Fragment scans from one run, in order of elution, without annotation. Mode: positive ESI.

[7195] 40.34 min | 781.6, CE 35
335.2	87
381.0	151
483.3	103
500.4	705
502.4	999
503.3	119
504.0	42
518.2	664
519.1	95
520.3	230
521.7	63
569.1	68
596.7	115
597.8	146
648.3	118
663.9	163
721.4	274
759.6	134
766.1	112

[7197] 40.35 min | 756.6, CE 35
478.2	999
496.3	119
500.3	872
518.4	121
594.3	360
600.5	173
614.5	342
738.2	51

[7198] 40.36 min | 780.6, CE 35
335.0	60
377.5	44
478.4	64
500.2	999
501.7	289
502.5	444
518.2	123
520.3	401
554.3	124
597.3	138
611.3	40
719.9	247
720.6	199

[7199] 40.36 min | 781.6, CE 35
378.1	61
478.3	48
500.3	878
501.5	294
502.4	999
518.1	597
519.5	374
520.4	608
521.3	58
583.9	102
597.1	110
618.5	189
653.0	176
683.6	110
698.4	123
703.5	43
735.2	54

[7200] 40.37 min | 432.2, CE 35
415.0	999

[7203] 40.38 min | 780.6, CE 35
299.4	92
359.4	109
437.4	61
441.3	63
443.1	46
500.3	999
502.5	501
518.1	278
518.8	70
520.1	191
573.4	281
597.5	229
608.3	97
639.7	147
697.5	227
720.0	176
720.6	228

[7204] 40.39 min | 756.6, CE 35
441.2	120
453.4	58
478.4	753
479.4	50
496.4	250
500.4	999
502.4	49
575.2	46
594.1	43
600.5	40
601.7	298
608.0	49
609.0	174
615.4	50
697.3	176
738.5	63

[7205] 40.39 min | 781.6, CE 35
387.2	499
462.3	141
500.3	999
501.9	831
502.5	73
503.7	701
504.4	277
518.0	846
519.8	227
520.5	296
572.6	270
575.3	125
597.3	95
598.5	235
692.3	158

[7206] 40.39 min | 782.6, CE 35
310.3	76
311.8	139
351.3	107
359.1	122
385.4	282
500.2	616
501.2	999
502.3	594
503.3	522
517.9	391
519.5	432
520.4	398
521.7	140
522.6	270
573.6	78
576.4	134
598.6	468
620.1	83
628.7	81
641.2	593
642.1	488
682.0	122
701.3	74
722.6	135
731.0	143
736.1	371
757.4	86
764.0	159

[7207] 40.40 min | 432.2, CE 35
165.2	43
403.6	63
414.5	210
415.2	999

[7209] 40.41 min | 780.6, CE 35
500.3	999
502.2	572
503.2	119
518.6	281
520.4	343
584.3	119
597.5	290
624.3	107
635.6	79
681.6	207
719.6	147
720.5	381
724.6	92
737.0	74

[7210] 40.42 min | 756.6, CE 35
478.3	195
495.1	99
496.5	999
500.3	866
518.5	236
573.4	86
614.2	153
615.4	112
644.5	165

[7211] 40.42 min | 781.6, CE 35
441.3	85
443.2	74
498.2	45
500.3	999
501.4	396
502.5	709
503.3	93
507.4	51
518.4	260
519.4	138
520.3	473
521.6	58
531.1	58
577.2	44
597.2	54
598.4	121
643.0	148

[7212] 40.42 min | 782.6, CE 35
307.8	54
308.6	127
385.2	75
453.2	83
500.4	86
501.4	542
502.4	999
503.2	779
504.2	422
518.5	142
519.4	546
520.4	156
521.1	486
532.7	182
598.7	51
601.3	144
610.5	108
638.9	61
641.6	324
642.9	335
647.9	124
658.4	186
721.3	220
723.3	343
756.3	76
759.9	61
760.6	129
765.4	98

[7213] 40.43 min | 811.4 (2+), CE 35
666.4	120
680.2	513
680.9	203
722.8	94
723.5	41
728.1	82
736.8	999
737.5	278
788.3	124
789.0	74
793.6	85
1066.6	92
1164.7	74
1165.6	172
1221.4	43
1222.5	90

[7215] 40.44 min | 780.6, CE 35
280.3	101
287.5	163
447.1	74
479.5	103
500.3	803
502.3	999
518.2	435
520.2	257
537.4	44
595.4	74
597.1	64
639.5	127
719.2	297
719.9	49
720.8	87
735.2	61
762.7	155

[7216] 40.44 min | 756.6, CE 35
362.3	94
441.1	265
478.3	999
494.4	193
496.4	673
498.7	162
500.0	401
500.7	50
573.4	169
600.5	127
601.2	131
608.8	183
628.5	197
710.7	68

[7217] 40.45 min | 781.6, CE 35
336.2	68
446.3	105
500.4	999
501.2	412
502.2	598
503.6	216
513.4	94
518.4	667
520.5	230
573.6	74
574.6	216
597.5	150
602.5	41
640.4	253
647.4	203
681.3	395
721.5	261
722.5	58
737.5	232

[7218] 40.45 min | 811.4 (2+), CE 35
665.8	61
666.7	97
680.2	469
681.1	165
722.9	171
728.0	74
736.4	153
737.1	999
788.5	198
793.7	93
995.4	53
1065.5	63
1066.5	65
1164.7	81
1165.6	147
1166.5	44
1222.6	87

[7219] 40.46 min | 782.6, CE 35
235.4	140
440.6	207
471.4	126
481.3	122
485.4	131
488.4	176
499.2	283
500.6	454
501.5	221
502.4	999
503.6	738
504.3	145
518.3	344
519.2	672
520.4	346
521.3	308
522.4	335
526.5	129
553.9	505
603.6	104
610.4	333
641.8	128
661.4	255
708.2	285
727.6	174
738.5	149
751.4	274
763.8	187

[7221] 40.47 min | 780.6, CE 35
441.1	147
500.4	331
501.6	843
502.3	494
518.4	477
520.1	63
629.8	359
639.5	166
720.5	999
734.8	345
761.2	250
762.8	526

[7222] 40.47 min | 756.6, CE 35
221.3	141
477.4	91
478.4	999
496.3	744
500.2	935
584.4	136

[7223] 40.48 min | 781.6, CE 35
500.3	999
501.6	243
502.3	606
503.4	373
518.3	175
520.0	207
520.7	74
521.5	53
538.5	228
597.5	59
598.5	83
609.4	84
640.5	70
671.7	362
693.4	86
722.5	111
735.2	55
763.4	47

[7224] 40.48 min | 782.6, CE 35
344.8	276
434.1	313
442.2	108
451.8	119
500.4	731
501.5	868
502.3	721
503.3	639
504.2	710
518.2	343
519.3	999
520.5	588
521.6	178
522.5	336
524.7	111
573.5	120
598.3	131
600.0	214
601.7	127
609.9	624
685.0	117
702.5	227
708.9	395
722.8	214
723.4	115
741.4	368
764.6	309
765.9	375

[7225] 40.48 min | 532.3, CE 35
243.2	78
261.3	109
335.2	217
353.2	973
443.3	55
447.3	148
460.8	76
497.3	999
514.5	75
515.1	104

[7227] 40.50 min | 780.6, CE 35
500.4	999
501.4	92
502.4	915
518.4	753
520.5	130
597.6	222
719.3	56
720.5	64
721.3	129
763.3	193
764.3	94

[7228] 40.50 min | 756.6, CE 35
453.3	188
478.1	157
495.7	159
496.4	213
500.5	999
501.5	257
502.6	53
518.2	175
573.6	103
600.4	316
601.6	330
613.6	114
614.3	49
615.6	218
710.9	221

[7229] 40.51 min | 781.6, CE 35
443.1	59
444.5	64
500.4	567
501.4	146
502.4	999
503.4	227
504.6	64
517.3	67
518.2	756
520.1	395
521.5	371
597.6	68
599.3	60
618.6	241
763.0	45

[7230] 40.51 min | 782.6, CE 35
313.4	72
350.9	254
440.6	336
441.3	253
443.3	192
467.2	389
500.4	540
501.3	230
502.4	999
503.3	337
519.4	629
520.4	93
522.5	91
573.5	137
595.6	149
597.3	681
598.6	269
620.3	137
641.4	378
643.4	122
661.6	137
721.0	112
723.2	80
746.1	240
748.1	109
761.4	165
764.3	176
766.3	267

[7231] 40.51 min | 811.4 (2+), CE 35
666.2	165
667.0	56
680.2	590
680.9	205
722.8	165
728.1	70
736.4	478
737.0	999
738.0	45
788.2	218
788.9	63
793.6	159
995.4	48
1065.3	60
1066.5	95
1164.5	136
1165.6	196
1166.5	58
1221.5	62
1222.5	97

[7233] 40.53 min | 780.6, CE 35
440.8	193
467.2	96
500.4	494
501.4	224
502.3	999
504.6	207
518.4	901
520.2	308
573.4	68
597.5	301
639.9	51
721.0	87
748.3	63
758.3	184

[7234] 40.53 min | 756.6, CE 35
369.5	72
408.1	86
453.3	71
478.5	352
481.3	122
494.3	58
496.3	523
500.4	999
501.2	43
543.8	169
573.6	111
591.1	93
601.6	183
614.4	78
615.6	128
616.9	196
731.2	286

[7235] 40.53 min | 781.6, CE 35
465.0	81
500.2	182
502.3	999
503.4	398
518.2	455
519.5	414
520.5	218
521.5	97
553.4	127
597.3	81
598.2	42
601.6	109
628.5	41
660.4	75
669.3	63
683.3	41
694.4	90
721.2	113
722.3	54
738.2	56

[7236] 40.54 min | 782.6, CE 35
345.5	63
426.2	56
443.4	78
461.5	62
469.4	193
470.5	83
486.1	193
500.5	256
501.8	999
502.9	554
503.5	711
519.5	107
520.4	478
521.5	386
522.5	75
553.6	843
598.5	60
605.0	126
610.0	76
620.6	319
641.7	396
666.5	74
671.1	67
684.7	144
691.8	140
693.6	136
707.7	153
723.4	384

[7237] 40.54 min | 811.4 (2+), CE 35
666.2	164
680.3	650
681.0	198
722.4	46
723.1	187
728.6	44
736.7	999
737.4	420
788.3	215
789.0	92
793.6	163
801.9	44
1065.5	64
1066.6	87
1164.5	118
1165.6	252
1166.6	74
1222.6	133
1223.6	42

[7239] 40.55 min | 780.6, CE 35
335.4	200
478.6	93
500.2	201
501.3	90
502.3	999
504.3	85
518.3	58
520.6	211
549.2	55
597.4	76
720.5	171
761.6	53

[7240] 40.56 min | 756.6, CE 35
261.6	44
477.4	89
478.2	999
479.5	275
496.4	338
500.3	928
518.2	210
573.5	56
599.4	64
600.2	375
601.3	44
693.1	104
706.0	148

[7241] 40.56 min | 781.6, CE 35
451.0	70
459.4	44
500.4	515
501.4	339
502.3	999
503.4	519
518.5	579
519.4	131
520.1	814
521.6	85
596.6	187
597.7	237
642.8	114
660.6	188
698.4	143
721.5	226

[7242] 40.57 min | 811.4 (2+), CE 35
666.2	148
667.0	50
679.8	101
680.5	521
722.8	125
723.6	44
728.0	74
736.8	999
737.5	275
788.5	255
793.6	123
995.5	41
1065.5	44
1066.5	69
1164.6	73
1165.5	192
1222.6	67

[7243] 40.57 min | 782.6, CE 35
361.3	135
405.8	337
443.3	90
473.2	242
498.5	88
500.6	546
501.5	128
502.4	944
503.4	999
504.2	350
518.5	296
519.6	699
521.3	281
556.8	191
573.6	118
598.4	357
599.4	186
610.5	349
623.7	128
641.3	750
661.4	260
679.5	131
698.4	75
747.4	130
750.0	271
760.4	175
764.3	120
764.9	129

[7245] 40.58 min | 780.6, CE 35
442.3	291
478.7	75
487.3	309
500.4	712
502.6	830
518.3	999
520.7	127
548.8	347
597.7	175
639.3	69
720.4	796

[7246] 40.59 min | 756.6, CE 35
335.1	96
418.5	160
476.6	157
478.6	245
496.2	371
500.4	999
573.4	84
600.4	126
701.4	128

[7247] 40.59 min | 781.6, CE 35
317.4	54
443.9	89
476.1	73
500.3	369
502.3	999
503.3	153
518.2	155
519.4	241
520.6	134
521.5	66
553.5	92
597.8	71
598.6	61
627.8	86
762.6	91

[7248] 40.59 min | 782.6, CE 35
317.3	108
335.6	132
442.5	80
479.1	80
499.2	52
500.4	999
501.4	386
502.4	634
503.5	550
504.4	353
518.3	176
519.4	507
520.4	264
521.4	262
598.5	205
599.3	101
610.6	148
616.4	107
641.5	247
652.4	83
665.6	199
666.2	196
670.3	42
681.2	53
723.2	160
763.6	84

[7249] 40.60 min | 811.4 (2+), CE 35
666.1	104
667.0	57
680.2	487
680.9	151
722.7	182
728.1	71
736.8	999
737.4	353
788.5	211
793.2	47
794.0	74
995.4	41
1065.5	44
1066.5	64
1164.5	115
1165.5	199
1166.5	72
1222.5	116

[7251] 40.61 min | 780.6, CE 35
455.4	271
500.0	191
500.7	167
502.1	657
518.3	999
520.1	173
577.5	48
596.3	160
719.7	115
759.1	329
762.7	358

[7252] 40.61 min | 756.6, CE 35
337.3	54
422.3	191
441.5	62
453.1	69
476.2	50
478.2	134
494.4	353
496.3	487
500.3	999
502.6	87
518.3	173
573.2	120
609.5	292
615.4	240
685.4	73

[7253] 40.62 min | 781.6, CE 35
319.2	43
326.5	47
500.4	479
502.2	999
503.4	284
518.2	589
519.9	401
520.6	156
553.5	141
598.5	61
619.2	73
648.5	88
721.8	99

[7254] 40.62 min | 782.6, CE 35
318.3	66
498.5	251
501.0	831
502.1	999
503.4	507
505.6	217
519.5	623
520.8	350
521.8	138
597.5	105
598.6	145
599.5	429
612.4	303
615.8	69
633.1	74
633.7	87
635.1	83
641.4	118
674.1	328
685.3	47
693.1	138
723.5	107
736.8	266
739.2	117
740.2	129
746.2	85
764.3	469

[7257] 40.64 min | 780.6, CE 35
237.2	245
376.0	156
471.6	142
479.3	121
500.3	870
501.5	147
502.4	840
503.4	361
518.4	999
519.4	94
520.4	416
597.2	163
697.4	242
701.5	101
720.5	378
721.5	204
741.2	371

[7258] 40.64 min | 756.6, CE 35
478.5	982
494.5	108
496.4	999
500.5	700
520.7	337
552.5	130
594.5	62
599.3	45
619.5	81

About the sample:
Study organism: Spinacia oleracea
Mass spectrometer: LTQ-FT (Thermo Fisher Scientific)
Sample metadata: cultivar: Wasesaradaakari; organism: Spinacia oleracea; tissue: leaf
Dataset: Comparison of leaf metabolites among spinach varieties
